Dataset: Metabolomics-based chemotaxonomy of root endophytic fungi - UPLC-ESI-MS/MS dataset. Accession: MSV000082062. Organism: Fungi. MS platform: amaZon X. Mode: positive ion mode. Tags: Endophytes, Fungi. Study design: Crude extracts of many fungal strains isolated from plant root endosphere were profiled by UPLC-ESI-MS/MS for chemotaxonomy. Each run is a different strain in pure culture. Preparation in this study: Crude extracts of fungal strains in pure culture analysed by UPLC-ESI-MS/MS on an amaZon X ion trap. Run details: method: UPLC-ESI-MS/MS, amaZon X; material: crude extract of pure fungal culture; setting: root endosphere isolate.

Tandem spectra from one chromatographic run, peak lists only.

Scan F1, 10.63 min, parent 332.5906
MZ  rel. int.
125.0843  0.021
240.2201  1.000
241.2833  0.103
285.2060  0.024
297.2305  0.027
313.2118  0.060
314.2141  0.050
315.1988  0.050

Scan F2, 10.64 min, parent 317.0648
MZ  rel. int.
131.0844  0.766
176.9594  0.602
190.1157  0.418
226.9905  1.000
253.2095  0.697
255.0531  0.607
258.9910  0.779
274.0206  0.566
297.2668  0.516
298.1330  0.696

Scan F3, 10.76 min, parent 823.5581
MZ  rel. int.
423.1533  0.393
477.2288  0.286
503.1951  0.368
569.1837  0.427
623.2358  1.000
624.2133  0.190
677.3028  0.367
695.3559  0.215
751.2629  0.426
769.3065  0.580

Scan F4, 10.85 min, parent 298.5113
MZ  rel. int.
137.0227  0.052
183.0840  0.124
242.1780  0.065
243.1529  0.088
260.2272  0.051
261.1273  0.103
262.2571  0.084
278.1767  0.509
279.1924  1.000
280.2437  0.171

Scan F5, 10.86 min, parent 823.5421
MZ  rel. int.
423.1852  0.606
503.1973  0.420
569.2068  0.598
623.2383  0.920
677.2881  0.786
695.3348  0.459
751.3058  0.599
769.2883  1.000
803.2170  0.746
805.2917  0.729

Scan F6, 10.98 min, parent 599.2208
MZ  rel. int.
304.9418  1.000
395.1136  0.365
415.1635  0.365
555.2334  0.404
579.1970  0.653
580.1007  0.303
580.4354  0.392
581.3658  0.765
582.3519  0.866
597.3533  0.390

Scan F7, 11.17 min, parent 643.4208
MZ  rel. int.
581.3328  0.066
594.3617  0.231
599.2208  0.151
607.2341  0.081
612.4534  0.121
613.4360  0.133
623.4171  1.000
624.3986  0.726
625.3618  0.361
626.4188  0.218

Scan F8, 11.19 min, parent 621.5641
MZ  rel. int.
307.1295  0.492
577.1188  0.226
585.3414  1.000
586.3784  0.342
602.1406  0.179
602.4066  0.167
603.2681  0.479
604.2026  0.170
605.1234  0.190
619.2625  0.170

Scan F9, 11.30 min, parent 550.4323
MZ  rel. int.
236.0415  1.000
237.0797  0.103
238.0384  0.088
294.0836  0.153
445.2159  0.056
449.4170  0.033
504.2890  0.067
532.2629  0.047
533.2438  0.180
534.2682  0.042

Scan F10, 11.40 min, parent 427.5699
MZ  rel. int.
285.1734  0.295
303.1689  0.436
339.1703  0.142
366.2021  0.266
367.1996  0.159
381.2365  0.154
391.1875  0.163
408.2624  0.341
409.2896  1.000
410.2746  0.208

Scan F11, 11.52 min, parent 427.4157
MZ  rel. int.
301.2378  0.268
303.1776  0.457
311.2858  0.459
315.1768  0.406
317.1801  0.209
365.1917  0.211
407.2476  1.000
408.2708  0.611
409.2833  0.958
410.2774  0.261

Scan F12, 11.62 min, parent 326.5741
MZ  rel. int.
102.0017  0.067
184.2357  0.060
186.1753  1.000
187.1676  0.080
234.0528  0.062
247.0848  0.055
298.8344  0.047
307.2133  0.061
308.1208  0.068
312.2719  0.060

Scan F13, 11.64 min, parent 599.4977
MZ  rel. int.
261.0722  0.232
317.1764  0.205
415.2006  0.724
416.2009  0.366
555.2084  0.674
579.3228  0.308
580.3434  1.000
581.1650  0.248
581.3901  0.366
582.2664  0.868

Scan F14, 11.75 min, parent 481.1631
MZ  rel. int.
283.1294  0.029
355.1887  1.000
356.2156  0.199
461.2622  0.222
462.2389  0.068
463.2532  0.070
464.2538  0.021

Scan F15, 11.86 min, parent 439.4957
MZ  rel. int.
239.0580  0.054
315.1085  0.054
321.1910  0.063
351.2045  0.039
393.2558  1.000
394.2576  0.268
403.1935  0.051
420.2367  0.081
421.2470  0.331
422.3234  0.109

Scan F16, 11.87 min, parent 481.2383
MZ  rel. int.
283.1533  0.036
353.1738  0.052
355.1977  1.000
356.1669  0.169
371.1987  0.172
383.2021  0.067
461.2446  0.361
462.1602  0.102
463.2529  0.134
465.3495  0.047

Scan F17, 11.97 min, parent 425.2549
MZ  rel. int.
236.1327  0.128
281.0964  0.248
299.2131  0.131
379.2803  0.215
389.2020  0.151
405.2555  1.000
406.2369  0.393
407.2493  0.375
408.3229  0.140
423.1867  0.141

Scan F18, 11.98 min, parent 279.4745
MZ  rel. int.
109.0368  0.406
123.1601  1.000
135.1265  0.296
137.1453  0.344
149.1227  0.378
165.1204  0.399
173.1066  0.316
187.1100  0.322
243.1828  0.703
261.2362  0.627

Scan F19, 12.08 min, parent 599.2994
MZ  rel. int.
320.1008  0.528
332.1240  0.692
333.0696  0.371
415.2950  0.331
458.2613  0.447
555.2303  1.000
579.3940  0.378
580.2355  0.358
581.2618  0.729
582.3590  0.594

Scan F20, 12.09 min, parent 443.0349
MZ  rel. int.
281.1925  0.087
303.2052  0.097
395.2658  1.000
396.2481  0.328
405.2592  0.256
407.2808  0.086
423.2856  0.896
424.2860  0.452
425.2965  0.555
426.2575  0.190

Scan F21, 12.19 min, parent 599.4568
MZ  rel. int.
423.2325  0.368
427.2449  0.892
428.2351  0.261
527.3630  0.265
553.1890  0.307
555.3020  0.673
580.2975  0.818
581.3329  1.000
582.3788  0.657
583.2556  0.298

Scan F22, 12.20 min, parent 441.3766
MZ  rel. int.
271.1790  0.223
281.1081  0.163
299.1030  0.242
393.2664  0.252
395.3033  0.208
405.2579  0.314
421.2044  0.439
422.3164  0.826
423.2643  1.000
424.3062  0.300

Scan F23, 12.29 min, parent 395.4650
MZ  rel. int.
251.1171  0.259
253.1837  0.145
269.1786  0.364
293.1972  0.417
307.1964  0.193
311.1921  1.000
312.1728  0.192
325.1783  0.187
377.2801  0.920
378.3302  0.189

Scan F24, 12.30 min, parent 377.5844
MZ  rel. int.
155.0851  0.244
157.1109  0.950
159.0792  1.000
171.0486  0.868
183.1320  0.210
185.0902  0.247
197.0874  0.685
251.1122  0.565
253.1427  0.540
293.1229  0.686

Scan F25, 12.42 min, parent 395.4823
MZ  rel. int.
251.1382  0.154
269.1609  0.284
271.1399  0.095
293.1774  0.386
307.1746  0.214
311.1943  0.575
325.2235  0.153
337.1942  0.098
377.2728  1.000
378.2759  0.078

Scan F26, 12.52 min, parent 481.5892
MZ  rel. int.
355.1666  1.000
356.1874  0.166
453.3571  0.350

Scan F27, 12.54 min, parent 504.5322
MZ  rel. int.
315.1492  1.000
316.0670  0.107
333.1996  0.399
334.2158  0.085
393.2946  0.088
459.2073  0.306
485.3973  0.097
486.2277  0.104
489.2441  0.374
496.1323  0.065

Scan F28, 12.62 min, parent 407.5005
MZ  rel. int.
173.0663  0.182
225.1434  0.255
237.0512  0.449
263.1168  1.000
264.1003  0.346
265.1109  0.378
282.2202  0.192
283.1231  0.216
319.1812  0.200
389.2261  0.427

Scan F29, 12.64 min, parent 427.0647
MZ  rel. int.
285.1393  0.141
301.1219  0.038
325.2135  0.036
339.1912  0.048
381.3043  0.031
391.3659  0.034
407.3031  0.142
408.2755  0.149
409.2562  1.000
410.2914  0.136

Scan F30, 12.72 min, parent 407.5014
MZ  rel. int.
225.1113  0.184
237.1094  0.179
263.0940  1.000
264.1127  0.503
265.1644  0.782
266.1326  0.127
283.1710  0.127
337.2043  0.145
389.2687  0.407
391.3255  0.143

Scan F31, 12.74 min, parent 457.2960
MZ  rel. int.
203.0439  0.097
205.0877  0.070
245.0609  0.118
247.1188  0.210
297.1163  0.224
337.1771  0.059
421.2317  0.688
422.2369  0.228
439.2730  1.000
440.2927  0.312

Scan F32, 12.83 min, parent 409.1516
MZ  rel. int.
169.1253  0.210
171.1249  0.245
211.1106  0.227
229.1132  1.000
267.1235  0.538
283.1184  0.237
321.1891  0.280
339.2042  0.556
381.3130  0.373
391.2669  0.781

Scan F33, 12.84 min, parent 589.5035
MZ  rel. int.
293.0829  0.162
335.1865  0.219
363.1758  0.117
411.3440  0.434
423.1655  0.445
511.3207  0.166
529.3096  1.000
530.2856  0.280
553.3406  0.133
571.2771  0.125

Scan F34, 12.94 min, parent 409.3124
MZ  rel. int.
243.0908  0.268
257.1298  0.315
267.1649  0.703
283.1324  0.571
284.1305  1.000
285.1536  0.814
351.2072  0.283
365.2680  0.223
389.2428  0.252
391.3021  0.728

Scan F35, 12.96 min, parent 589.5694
MZ  rel. int.
293.0409  0.113
295.1074  0.106
335.1811  0.185
411.3492  0.524
423.1928  0.209
529.3218  1.000
530.2862  0.312
553.3893  0.699
554.3752  0.215
571.3182  0.183

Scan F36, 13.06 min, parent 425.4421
MZ  rel. int.
217.1494  0.193
283.0929  0.215
284.1092  0.112
299.0881  0.154
301.1097  0.195
309.2115  0.165
379.2694  0.205
407.2554  1.000
408.2833  0.919
409.3381  0.128

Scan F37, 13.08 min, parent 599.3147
MZ  rel. int.
425.3549  0.348
523.3503  1.000
555.2013  0.923
561.2708  0.397
579.2175  0.405
580.2883  0.376
581.2402  0.473
582.1263  0.691
583.1960  0.470
583.4413  0.374

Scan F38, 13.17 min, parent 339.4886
MZ  rel. int.
191.1562  0.060
213.1263  0.113
219.1864  0.062
223.1913  0.095
241.1544  0.077
255.2038  0.091
303.2841  0.407
304.2782  0.071
321.2809  1.000
322.2308  0.151

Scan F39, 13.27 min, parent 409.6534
MZ  rel. int.
125.1357  0.674
213.0800  0.394
249.1333  0.814
265.1095  0.656
267.1059  0.965
279.1681  0.344
321.1909  0.411
391.2428  1.000
392.2710  0.256
393.3414  0.496

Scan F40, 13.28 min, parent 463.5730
MZ  rel. int.
208.0951  0.041
355.1888  1.000
356.1882  0.160
383.1490  0.028
402.9940  0.025
423.2071  0.054
444.3553  0.027
445.2938  0.148
446.2913  0.107
447.2469  0.048

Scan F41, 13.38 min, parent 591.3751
MZ  rel. int.
293.0680  0.401
294.0199  0.129
295.1362  0.109
337.2127  0.189
363.1690  0.351
423.2057  1.000
424.2052  0.183
531.3334  0.443
532.3036  0.108
571.3888  0.118

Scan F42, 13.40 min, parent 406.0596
MZ  rel. int.
195.0879  0.293
225.1062  0.346
239.1227  0.293
255.0632  0.827
263.0683  0.319
268.1743  0.333
277.2278  0.317
283.1482  0.800
361.2320  0.480
365.2372  1.000

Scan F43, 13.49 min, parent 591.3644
MZ  rel. int.
293.1403  0.368
295.1481  0.272
309.2951  0.393
337.1890  0.247
363.2232  0.235
423.2092  1.000
479.2081  0.359
571.2888  0.293
573.3700  0.288
589.3356  0.407

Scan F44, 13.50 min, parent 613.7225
MZ  rel. int.
299.1568  0.429
300.2067  0.095
301.1739  0.488
302.1614  0.070
313.1546  0.090
317.1742  0.127
331.1884  0.087
335.1990  1.000
336.2795  0.186
337.2436  0.256

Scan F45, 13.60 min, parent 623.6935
MZ  rel. int.
493.2304  0.482
494.2129  0.196
511.2096  1.000
512.2187  0.253
513.2665  0.103
553.4380  0.082
604.2642  0.151
605.2431  0.613
606.2595  0.257
607.2721  0.131

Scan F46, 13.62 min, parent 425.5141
MZ  rel. int.
253.1694  0.146
255.1815  0.122
283.1121  0.174
301.2253  0.104
337.1583  0.094
379.2725  0.325
397.3204  0.106
406.2725  0.143
407.2674  1.000
408.3203  0.342

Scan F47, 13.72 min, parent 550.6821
MZ  rel. int.
267.1128  0.023
282.3021  0.055
294.2729  1.000
295.2831  0.224
300.3201  0.141
301.3087  0.030
531.3441  0.041
532.4183  0.049
533.2555  0.046

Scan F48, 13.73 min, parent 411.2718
MZ  rel. int.
191.0858  0.156
269.1542  0.543
285.1801  0.303
341.2416  0.185
353.2471  1.000
354.2315  0.228
373.2633  0.201
391.2834  0.635
392.3090  0.184
393.2659  0.339

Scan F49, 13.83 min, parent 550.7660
MZ  rel. int.
283.1954  0.099
294.2720  1.000
295.2496  0.170
296.3007  0.403
298.2536  0.131
300.2370  0.186
327.1696  0.131
507.3857  0.356
532.4037  0.121
533.1872  0.308

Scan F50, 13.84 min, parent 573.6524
MZ  rel. int.
445.2172  0.483
489.2900  1.000
526.1473  0.555
528.2718  0.477
529.4755  0.829
535.3652  0.877
538.3296  0.668
553.4592  0.508
555.1635  0.490
556.3870  0.542

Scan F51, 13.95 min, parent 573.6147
MZ  rel. int.
280.1697  0.550
293.1785  0.908
461.2633  0.614
535.3498  0.920
536.4105  0.640
538.4670  0.567
554.2925  0.546
555.3015  0.696
556.3349  0.893
557.2769  1.000

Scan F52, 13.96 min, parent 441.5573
MZ  rel. int.
147.0695  0.354
161.1044  0.232
189.1092  0.521
233.1180  0.308
235.1493  0.404
243.1954  0.219
287.2236  0.712
411.2983  0.275
423.3116  1.000
424.2635  0.306

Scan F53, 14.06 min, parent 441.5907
MZ  rel. int.
173.1191  0.278
197.9626  0.284
217.1077  0.634
287.1549  0.342
345.2507  0.524
407.0778  0.241
422.3831  0.392
423.2827  1.000
424.3499  0.748
425.3277  0.278

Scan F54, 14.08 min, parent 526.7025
MZ  rel. int.
270.2899  1.000
271.2656  0.192
282.2258  0.105
300.2428  0.106
301.0611  0.022
508.4878  0.046
509.5644  0.034

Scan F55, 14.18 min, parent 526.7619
MZ  rel. int.
270.2605  1.000
271.2375  0.145
282.2547  0.129
300.2800  0.184
393.1638  0.044
466.1760  0.043
507.2780  0.041
508.4350  0.098
509.4207  0.102
510.2950  0.024

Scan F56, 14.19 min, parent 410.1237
MZ  rel. int.
269.1639  0.159
283.0916  0.314
284.1415  0.221
285.1528  1.000
286.1360  0.175
339.1665  0.339
353.2770  0.250
391.3021  0.316
392.2547  0.211
393.2623  0.274

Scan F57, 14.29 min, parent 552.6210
MZ  rel. int.
251.1030  0.082
282.2636  0.089
296.2571  1.000
297.2679  0.244
300.2510  0.128
477.3913  0.376
478.3985  0.103
507.3178  0.309
534.3817  0.203
535.3171  0.309

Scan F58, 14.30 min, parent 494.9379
MZ  rel. int.
255.1088  0.135
270.3239  1.000
271.2695  0.235
298.3122  0.120
377.1762  0.113
381.2313  0.161
435.2646  0.120
476.4417  0.122
477.2327  0.104
478.3280  0.206

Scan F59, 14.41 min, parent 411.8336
MZ  rel. int.
173.0805  0.042
259.2591  0.055
267.1482  0.047
268.1393  0.119
269.1191  0.137
309.1932  0.050
335.2327  0.090
375.2804  0.036
393.2792  1.000
394.3145  0.256

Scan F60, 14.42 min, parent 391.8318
MZ  rel. int.
148.9962  0.215
167.0201  0.067
213.1344  0.060
253.1383  0.072
267.1599  0.228
268.1425  1.000
269.1373  0.152
279.1356  0.060
289.1785  0.063
333.2117  0.078
